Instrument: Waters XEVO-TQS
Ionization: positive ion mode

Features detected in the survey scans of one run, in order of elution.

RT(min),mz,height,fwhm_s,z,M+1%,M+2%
1.68,226.606,4.6e6,10,-,-,-
1.68,228.206,3.5e6,8,-,-,-
1.68,228.078,3.0e6,10,-,-,-
1.68,284.621,2.3e6,8,-,-,-
1.72,139.770,1.0e7,14,-,-,-
1.72,140.090,9.5e6,12,-,-,-
1.72,139.962,9.4e6,14,-,-,-
1.72,139.834,9.2e6,14,-,-,-
1.72,140.026,8.6e6,16,-,-,-
1.72,139.577,8.4e6,14,-,-,-
1.72,139.706,8.3e6,18,-,-,-
1.72,140.218,7.4e6,18,-,-,-
1.72,284.813,6.3e6,12,-,-,-
1.72,140.282,6.3e6,20,-,-,-
1.72,149.760,2.5e6,65,-,-,-
1.72,194.907,2.1e6,29,-,-,-
1.75,139.898,1.0e7,14,-,-,-
1.75,139.513,8.7e6,37,-,-,-
1.75,140.410,3.0e6,8,-,-,-
1.78,139.449,5.9e6,31,-,-,-
1.78,199.774,2.5e6,8,-,-,-
1.78,188.888,2.1e6,43,-,-,-
1.82,139.001,5.9e6,24,-,-,-
1.82,138.617,4.5e6,37,-,-,-
1.85,343.978,7.2e6,8,-,-,-
1.85,344.106,7.0e6,12,-,-,-
1.85,344.042,7.0e6,12,-,-,-
1.85,344.234,6.9e6,8,-,-,-
1.85,139.065,6.2e6,37,-,-,-
1.85,138.937,6.1e6,16,-,-,-
1.85,344.427,5.8e6,29,-,-,-
1.85,343.914,5.7e6,16,-,-,-
1.85,344.298,5.7e6,14,-,-,-
1.85,138.873,5.6e6,37,-,-,-
1.85,344.363,5.4e6,24,-,-,-
1.85,344.170,5.4e6,16,-,-,-
1.85,139.321,5.4e6,20,-,-,-
1.85,343.850,5.3e6,18,-,-,-
1.85,344.619,4.7e6,22,-,-,-
1.85,138.745,4.7e6,22,-,-,-
1.85,344.683,4.5e6,10,-,-,-
1.85,343.786,3.9e6,16,-,-,-
1.85,212.390,3.2e6,12,-,-,-
1.85,178.129,2.6e6,14,-,-,-
1.85,211.685,2.5e6,16,-,-,-
1.89,59.908,3.0e7,16,-,-,-
1.89,59.203,3.0e7,14,-,-,-
1.89,59.779,2.9e7,16,-,-,-
1.89,59.267,2.6e7,16,-,-,-
1.89,58.691,2.4e7,16,-,-,-
1.89,59.587,2.4e7,14,-,-,-
1.89,60.356,2.1e7,14,-,-,-
1.89,58.563,1.9e7,14,-,-,-
1.89,181.587,1.0e7,14,-,-,-
1.89,127.922,8.1e6,63,-,-,-
1.89,60.420,7.5e6,12,-,-,-
1.89,55.873,6.6e6,16,-,-,-
1.89,199.262,6.2e6,16,-,-,-
1.89,56.321,6.1e6,8,-,-,-
1.89,60.548,4.8e6,12,-,-,-
1.89,222.059,4.8e6,10,-,-,-
1.89,60.484,3.9e6,10,-,-,-
1.89,173.775,3.5e6,16,-,-,-
1.89,279.690,3.1e6,47,-,-,-
1.89,204.833,1.9e6,20,-,-,-
1.92,60.292,2.5e7,14,-,-,-
1.92,59.395,1.8e7,14,-,-,-
1.92,59.523,1.7e7,14,-,-,-
1.92,130.356,1.1e7,16,-,-,-
1.92,130.227,1.0e7,12,-,-,-
1.92,129.715,8.0e6,14,-,-,-
1.92,55.937,5.9e6,16,-,-,-
1.92,222.315,4.4e6,8,-,-,-
1.92,199.390,4.3e6,59,-,-,-
1.92,221.803,4.2e6,8,-,-,-
1.92,181.844,3.0e6,20,-,-,-
1.92,337.063,2.9e6,86,-,-,-
1.92,205.345,2.6e6,14,-,-,-
1.92,188.824,2.2e6,73,-,-,-
1.95,60.036,3.4e7,14,-,-,-
1.95,59.139,3.3e7,14,-,-,-
1.95,60.100,3.2e7,16,-,-,-
1.95,59.331,2.9e7,14,-,-,-
1.95,58.819,2.9e7,16,-,-,-
1.95,59.715,2.6e7,14,-,-,-
1.95,179.538,1.5e7,14,-,-,-
1.95,59.459,1.5e7,14,-,-,-
1.95,145.469,1.3e7,14,-,-,-
1.95,130.292,1.2e7,12,-,-,-
1.95,161.543,1.1e7,41,-,-,-
1.95,129.907,9.9e6,8,-,-,-
1.95,129.971,9.0e6,24,-,-,-
1.95,130.163,9.0e6,14,-,-,-
1.95,130.099,8.7e6,12,-,-,-
1.95,130.035,8.6e6,14,-,-,-
1.95,58.434,8.3e6,16,-,-,-
1.95,130.420,7.9e6,14,-,-,-
1.95,129.843,7.4e6,16,-,-,-
1.95,129.779,7.4e6,20,-,-,-
1.95,163.913,7.4e6,55,-,-,-
1.95,162.440,7.0e6,18,-,-,-
1.95,128.178,7.0e6,57,-,-,-
1.95,388.095,7.0e6,14,-,-,-
1.95,388.351,7.0e6,12,-,-,-
1.95,130.484,6.7e6,14,-,-,-
1.95,387.903,6.7e6,14,-,-,-
1.95,388.223,6.5e6,18,-,-,-
1.95,388.159,6.4e6,14,-,-,-
1.95,388.671,6.2e6,10,-,-,-
1.95,388.415,6.0e6,14,-,-,-
1.95,388.287,5.9e6,16,-,-,-
1.95,387.967,5.8e6,14,-,-,-
1.95,173.647,5.5e6,14,-,-,-
1.95,388.031,5.4e6,16,-,-,-
1.95,144.252,5.1e6,10,-,-,-
1.95,129.651,5.1e6,14,-,-,-
1.95,162.504,4.6e6,10,-,-,-
1.95,270.533,4.6e6,20,-,-,-
1.95,130.548,4.4e6,14,-,-,-
1.95,387.775,4.2e6,12,-,-,-
1.95,212.261,3.9e6,16,-,-,-
1.95,58.306,3.7e6,10,-,-,-
1.95,212.133,3.6e6,16,-,-,-
1.95,212.454,3.5e6,16,-,-,-
1.95,234.354,3.5e6,14,-,-,-
1.95,212.518,3.5e6,14,-,-,-
1.95,212.069,3.4e6,29,-,-,-
1.95,222.251,3.4e6,8,-,-,-
1.95,221.995,3.3e6,8,-,-,-
1.95,152.770,3.0e6,12,-,-,-
1.95,157.765,3.0e6,14,-,-,-
1.95,173.839,3.0e6,8,-,-,-
1.95,138.553,3.0e6,16,-,-,-
1.95,178.065,2.8e6,49,-,-,-
1.95,173.903,2.3e6,14,-,-,-
1.95,279.818,2.1e6,29,-,-,-
1.99,145.533,5.9e6,16,-,-,-
1.99,221.931,4.2e6,10,-,-,-
1.99,110.631,4.1e6,45,-,-,-
1.99,128.626,3.8e6,35,-,-,-
1.99,55.552,3.7e6,33,-,-,-
1.99,178.257,3.7e6,10,-,-,-
1.99,152.834,2.7e6,24,-,-,-
1.99,153.026,2.5e6,20,-,-,-
1.99,153.154,2.2e6,16,-,-,-
2.02,252.988,3.1e6,18,-,-,-
2.02,128.755,2.4e6,31,-,-,-
2.06,189.336,3.2e6,16,-,-,-
2.06,336.807,2.7e6,31,-,-,-
2.09,178.834,4.8e7,220,-,-,-
2.09,139.834,7.7e6,16,-,-,-
2.09,139.642,7.4e6,12,-,-,-
2.09,140.154,6.4e6,10,-,-,-
2.09,432.466,6.0e6,12,-,-,-
2.09,431.890,5.2e6,10,-,-,-
2.09,431.954,5.0e6,12,-,-,-
2.09,432.082,4.9e6,12,-,-,-
2.09,432.274,4.5e6,12,-,-,-
2.09,432.338,4.3e6,14,-,-,-
2.09,432.402,4.2e6,12,-,-,-
2.09,432.018,4.0e6,10,-,-,-
2.09,432.594,3.7e6,10,-,-,-
2.09,284.749,2.3e6,16,-,-,-
2.09,343.978,2.3e6,10,-,-,-
2.12,178.514,2.4e7,210,-,-,-
2.12,178.450,1.3e7,41,-,-,-
2.12,253.052,2.7e6,12,-,-,-
2.12,279.946,2.4e6,18,-,-,-
2.16,139.770,7.3e6,12,-,-,-
2.16,278.538,5.5e6,14,-,-,-
2.16,233.393,2.6e6,10,-,-,-
2.19,269.573,4.3e6,155,-,-,-
2.23,179.026,5.0e7,218,-,-,-
2.23,178.898,4.9e7,230,-,-,-
2.23,179.346,4.4e7,110,-,-,-
2.23,179.282,4.3e7,200,-,-,-
2.23,180.755,3.1e7,220,-,-,-
2.23,236.275,6.4e6,33,-,-,-
2.23,178.321,5.5e6,18,-,-,-
2.23,269.509,4.1e6,69,-,-,-
2.23,60.804,3.9e6,10,-,-,-
2.23,147.775,2.9e6,16,-,-,-
2.26,145.277,5.8e7,20,-,-,-
2.26,179.090,5.4e7,202,-,-,-
2.26,178.706,4.3e7,202,-,-,-
2.26,180.947,4.0e7,196,-,-,-
2.26,181.139,3.8e7,216,-,-,-
2.26,181.011,3.7e7,218,-,-,-
2.26,59.075,3.6e7,14,-,-,-
2.26,58.819,3.5e7,16,-,-,-
2.26,58.883,3.5e7,12,-,-,-
2.26,59.203,3.4e7,16,-,-,-
2.26,60.100,3.2e7,16,-,-,-
2.26,181.331,3.0e7,177,-,-,-
2.26,59.267,2.9e7,14,-,-,-
2.26,181.395,2.8e7,18,-,-,-
2.26,59.844,2.8e7,16,-,-,-
2.26,59.715,2.7e7,14,-,-,-
2.26,59.779,2.6e7,16,-,-,-
2.26,58.627,2.5e7,14,-,-,-
